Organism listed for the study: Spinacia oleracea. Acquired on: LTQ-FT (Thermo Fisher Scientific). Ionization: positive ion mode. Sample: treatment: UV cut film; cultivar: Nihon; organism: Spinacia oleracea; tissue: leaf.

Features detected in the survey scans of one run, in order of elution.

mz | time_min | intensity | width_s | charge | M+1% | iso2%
814.075 | 19.68 | 8.4e3 | 7 | - | - | -
610.729 | 19.68 | 8.3e3 | 22 | - | - | -
357.119 | 19.71 | 1.7e4 | 8 | - | - | -
425.272 | 19.75 | 2.3e4 | 11 | - | - | -
460.711 | 19.75 | 2.2e4 | 15 | - | - | -
521.203 | 19.75 | 1.1e4 | 6 | - | - | -
551.854 | 19.75 | 8.0e3 | 57 | - | - | -
236.184 | 19.78 | 2.1e4 | 20 | - | - | -
827.167 | 19.78 | 1.6e4 | 7 | - | - | -
789.253 | 19.78 | 1.1e4 | 7 | - | - | -
789.271 | 19.78 | 1.0e4 | 7 | - | - | -
552.829 | 19.81 | 3.0e4 | 11 | - | - | -
394.884 | 19.81 | 3.0e4 | 15 | - | - | -
789.752 | 19.81 | 2.8e4 | 7 | - | - | -
425.255 | 19.81 | 2.3e4 | 5 | - | - | -
460.694 | 19.81 | 2.2e4 | 7 | - | - | -
790.160 | 19.81 | 2.2e4 | 9 | - | - | -
502.588 | 19.81 | 2.1e4 | 13 | - | - | -
394.893 | 19.81 | 2.0e4 | 17 | - | - | -
425.267 | 19.81 | 2.0e4 | 13 | - | - | -
333.061 | 19.81 | 1.8e4 | 7 | - | - | -
368.555 | 19.81 | 1.6e4 | 18 | - | - | -
460.707 | 19.81 | 1.4e4 | 13 | - | - | -
649.001 | 19.81 | 1.1e4 | 32 | - | - | -
394.868 | 19.81 | 9.4e3 | 18 | - | - | -
669.744 | 19.84 | 2.2e4 | 11 | - | - | -
460.703 | 19.84 | 1.9e4 | 23 | - | - | -
988.043 | 19.84 | 1.6e4 | 13 | 3 | 190 | -
812.423 | 19.84 | 8.7e3 | 17 | - | - | -
249.206 | 19.84 | 8.2e3 | 29 | - | - | -
460.700 | 19.87 | 2.9e4 | 15 | - | - | -
1105.649 | 19.87 | 2.8e4 | 22 | - | - | -
669.946 | 19.87 | 2.2e4 | 15 | - | - | -
669.844 | 19.87 | 2.0e4 | 11 | - | - | -
368.563 | 19.87 | 1.8e4 | 13 | - | - | -
837.181 | 19.87 | 1.6e4 | 11 | - | - | -
614.237 | 19.87 | 1.3e4 | 18 | - | - | -
325.202 | 19.87 | 1.1e4 | 20 | - | - | -
1059.561 | 19.87 | 9.6e3 | 19 | - | - | -
514.746 | 19.87 | 9.4e3 | 44 | - | - | -
1059.994 | 19.87 | 9.4e3 | 15 | - | - | -
1000.621 | 19.90 | 2.2e4 | 7 | 3 | 98 | -
744.161 | 19.90 | 1.9e4 | 13 | - | - | -
669.646 | 19.90 | 1.8e4 | 15 | - | - | -
269.804 | 19.90 | 1.8e4 | 11 | - | - | -
1059.706 | 19.90 | 1.7e4 | 8 | - | - | -
539.587 | 19.90 | 1.6e4 | 26 | - | - | -
215.843 | 19.90 | 1.5e4 | 20 | - | - | -
215.840 | 19.90 | 1.4e4 | 20 | - | - | -
744.273 | 19.90 | 1.2e4 | 19 | - | - | -
1001.090 | 19.90 | 1.2e4 | 9 | - | - | -
744.050 | 19.93 | 2.2e4 | 13 | - | - | -
609.042 | 19.93 | 1.2e4 | 27 | - | - | -
608.951 | 19.93 | 1.2e4 | 14 | - | - | -
308.001 | 19.93 | 1.2e4 | 38 | - | - | -
744.496 | 19.93 | 1.1e4 | 12 | - | - | -
836.929 | 19.93 | 1.1e4 | 16 | - | - | -
1105.689 | 19.96 | 1.3e4 | 14 | - | - | -
1059.851 | 19.96 | 1.3e4 | 10 | - | - | -
795.412 | 19.96 | 1.0e4 | 14 | - | - | -
602.699 | 19.96 | 9.6e3 | 14 | - | - | -
650.883 | 19.99 | 2.1e4 | 10 | - | - | -
602.949 | 19.99 | 1.5e4 | 8 | - | - | -
688.798 | 19.99 | 1.4e4 | 18 | - | - | -
749.584 | 19.99 | 8.7e3 | 10 | - | - | -
266.233 | 19.99 | 8.7e3 | 59 | - | - | -
862.999 | 20.03 | 1.9e4 | 19 | - | - | -
777.699 | 20.03 | 1.7e4 | 15 | 1 | 45 | -
598.156 | 20.03 | 1.5e4 | 18 | - | - | -
552.843 | 20.03 | 1.4e4 | 18 | - | - | -
688.655 | 20.03 | 1.1e4 | 16 | - | - | -
1109.425 | 20.03 | 8.1e3 | 10 | - | - | -
777.501 | 20.06 | 2.7e4 | 18 | - | - | -
374.145 | 20.06 | 2.5e4 | 10 | - | - | -
707.002 | 20.06 | 2.3e4 | 19 | 1 | 43 | -
789.779 | 20.06 | 2.3e4 | 21 | - | - | -
597.848 | 20.06 | 2.2e4 | 10 | - | - | -
863.779 | 20.06 | 2.2e4 | 17 | - | - | -
738.828 | 20.06 | 2.1e4 | 10 | - | - | -
357.119 | 20.06 | 1.6e4 | 6 | - | - | -
502.592 | 20.06 | 1.5e4 | 16 | - | - | -
598.077 | 20.06 | 1.5e4 | 10 | - | - | -
971.624 | 20.06 | 1.2e4 | 19 | - | - | -
368.572 | 20.06 | 1.1e4 | 16 | - | - | -
425.256 | 20.06 | 8.8e3 | 16 | - | - | -
860.059 | 20.06 | 7.5e3 | 13 | - | - | -
860.429 | 20.06 | 7.4e3 | 13 | - | - | -
647.500 | 20.10 | 2.9e4 | 16 | - | - | -
598.233 | 20.10 | 2.6e4 | 12 | - | - | -
648.169 | 20.10 | 2.3e4 | 14 | 1 | 51 | -
970.997 | 20.10 | 2.1e4 | 15 | 2 | 115 | -
598.310 | 20.10 | 1.6e4 | 19 | - | - | -
777.600 | 20.10 | 1.6e4 | 14 | - | - | -
812.612 | 20.10 | 1.5e4 | 12 | 2 | 88 | -
425.265 | 20.10 | 1.3e4 | 12 | - | - | -
970.873 | 20.10 | 1.3e4 | 12 | 2 | 180 | -
902.789 | 20.10 | 1.3e4 | 12 | - | - | -
812.912 | 20.10 | 1.3e4 | 8 | - | - | -
965.396 | 20.10 | 1.2e4 | 17 | - | - | -
708.183 | 20.10 | 9.5e3 | 16 | - | - | -
738.737 | 20.10 | 9.3e3 | 10 | - | - | -
860.182 | 20.10 | 9.1e3 | 15 | - | - | -
988.975 | 20.10 | 8.8e3 | 13 | - | - | -
596.893 | 20.10 | 8.3e3 | 25 | - | - | -
249.206 | 20.10 | 8.2e3 | 15 | - | - | -
863.668 | 20.13 | 3.0e4 | 15 | - | - | -
971.125 | 20.13 | 2.8e4 | 14 | - | - | -
597.924 | 20.13 | 2.8e4 | 14 | - | - | -
598.002 | 20.13 | 2.6e4 | 14 | - | - | -
738.920 | 20.13 | 2.3e4 | 12 | - | - | -
236.184 | 20.13 | 2.0e4 | 25 | - | - | -
812.811 | 20.13 | 1.7e4 | 13 | - | - | -
863.888 | 20.13 | 1.5e4 | 10 | - | - | -
970.747 | 20.13 | 1.4e4 | 12 | 2 | 166 | -
1109.858 | 20.13 | 1.2e4 | 12 | - | - | -
707.091 | 20.13 | 1.2e4 | 15 | - | - | -
739.103 | 20.13 | 1.1e4 | 11 | - | - | -
860.303 | 20.13 | 9.0e3 | 10 | - | - | -
598.079 | 20.16 | 2.7e4 | 11 | - | - | -
597.845 | 20.16 | 2.3e4 | 12 | - | - | -
921.403 | 20.16 | 1.8e4 | 40 | - | - | -
394.898 | 20.16 | 1.7e4 | 14 | - | - | -
1109.710 | 20.16 | 1.6e4 | 12 | - | - | -
1097.304 | 20.16 | 1.4e4 | 5 | - | - | -
708.091 | 20.16 | 1.0e4 | 16 | - | - | -
863.767 | 20.16 | 9.6e3 | 17 | - | - | -
540.948 | 20.19 | 2.3e4 | 36 | - | - | -
647.417 | 20.19 | 1.2e4 | 13 | - | - | -
541.282 | 20.19 | 1.1e4 | 21 | - | - | -
863.997 | 20.19 | 8.2e3 | 17 | - | - | -
691.069 | 20.22 | 2.6e4 | 13 | - | - | -
641.221 | 20.22 | 2.1e4 | 7 | - | - | -
552.860 | 20.22 | 1.9e4 | 13 | - | - | -
394.900 | 20.22 | 1.4e4 | 13 | - | - | -
469.355 | 20.22 | 1.1e4 | 38 | - | - | -
614.289 | 20.25 | 2.4e4 | 17 | - | - | -
1123.683 | 20.25 | 1.7e4 | 40 | - | - | -
411.129 | 20.25 | 1.1e4 | 8 | - | - | -
1140.660 | 20.25 | 9.8e3 | 44 | - | - | -
802.408 | 20.25 | 7.6e3 | 18 | - | - | -
833.425 | 20.28 | 1.1e4 | 13 | - | - | -
368.590 | 20.28 | 1.0e4 | 15 | - | - | -
492.202 | 20.28 | 8.1e3 | 11 | - | - | -
595.226 | 20.32 | 1.6e4 | 18 | - | - | -
549.903 | 20.32 | 1.4e4 | 13 | - | - | -
651.158 | 20.32 | 1.2e4 | 22 | - | - | -
893.317 | 20.32 | 1.1e4 | 11 | - | - | -
649.235 | 20.32 | 1.0e4 | 9 | - | - | -
982.365 | 20.32 | 9.7e3 | 15 | 3 | 163 | -
519.245 | 20.35 | 2.8e4 | 7 | - | - | -
714.874 | 20.35 | 2.6e4 | 7 | 1 | 68 | -
614.296 | 20.35 | 2.4e4 | 20 | - | - | -
536.271 | 20.35 | 2.3e4 | 7 | - | - | -
894.715 | 20.35 | 2.0e4 | 11 | - | - | -
794.304 | 20.35 | 1.9e4 | 15 | 1 | 73 | -
921.437 | 20.35 | 1.8e4 | 18 | - | - | -
502.606 | 20.35 | 1.4e4 | 36 | - | - | -
851.213 | 20.35 | 1.3e4 | 7 | 3 | 207 | -
549.518 | 20.35 | 1.1e4 | 20 | - | - | -
714.552 | 20.35 | 9.6e3 | 15 | - | - | -
179.869 | 20.35 | 8.1e3 | 11 | - | - | -
1110.275 | 20.35 | 8.0e3 | 7 | - | - | -
714.450 | 20.35 | 7.6e3 | 17 | - | - | -
691.055 | 20.38 | 2.7e4 | 13 | - | - | -
1020.675 | 20.38 | 2.5e4 | 7 | - | - | -
549.672 | 20.38 | 2.5e4 | 11 | - | - | -
595.812 | 20.38 | 2.3e4 | 9 | - | - | -
851.442 | 20.38 | 1.2e4 | 9 | - | - | -
539.598 | 20.38 | 1.2e4 | 11 | - | - | -
483.198 | 20.38 | 1.0e4 | 7 | - | - | -
894.836 | 20.38 | 9.2e3 | 22 | - | - | -
894.457 | 20.38 | 9.0e3 | 19 | - | - | -
541.282 | 20.38 | 8.7e3 | 19 | - | - | -
1190.118 | 20.38 | 8.4e3 | 9 | - | - | -
713.972 | 20.41 | 2.7e4 | 15 | 1 | 47 | 57
379.039 | 20.41 | 2.7e4 | 114 | - | - | -
766.196 | 20.41 | 2.7e4 | 9 | - | - | -
552.875 | 20.41 | 2.5e4 | 15 | - | - | -
789.811 | 20.41 | 2.5e4 | 16 | - | - | -
1020.530 | 20.41 | 2.4e4 | 20 | - | - | -
1020.390 | 20.41 | 2.2e4 | 18 | - | - | -
851.329 | 20.41 | 2.2e4 | 9 | - | - | -
460.732 | 20.41 | 1.9e4 | 15 | - | - | -
394.913 | 20.41 | 1.8e4 | 15 | - | - | -
502.614 | 20.41 | 1.7e4 | 15 | - | - | -
425.291 | 20.41 | 1.7e4 | 13 | - | - | -
649.414 | 20.41 | 1.6e4 | 15 | - | - | -
647.835 | 20.41 | 1.5e4 | 11 | - | - | -
1105.722 | 20.41 | 1.5e4 | 11 | - | - | -
538.287 | 20.41 | 1.5e4 | 7 | - | - | -
957.999 | 20.41 | 1.5e4 | 5 | - | - | -
892.214 | 20.41 | 1.3e4 | 11 | - | - | -
269.803 | 20.41 | 1.3e4 | 15 | - | - | -
755.299 | 20.41 | 1.2e4 | 7 | - | - | -
893.020 | 20.41 | 1.1e4 | 11 | - | - | -
368.584 | 20.41 | 1.1e4 | 15 | - | - | -
795.080 | 20.41 | 1.1e4 | 19 | 3 | 132 | -
795.190 | 20.41 | 8.4e3 | 9 | 3 | 138 | -
249.206 | 20.41 | 8.3e3 | 23 | - | - | -
595.813 | 20.44 | 2.8e4 | 5 | - | - | -
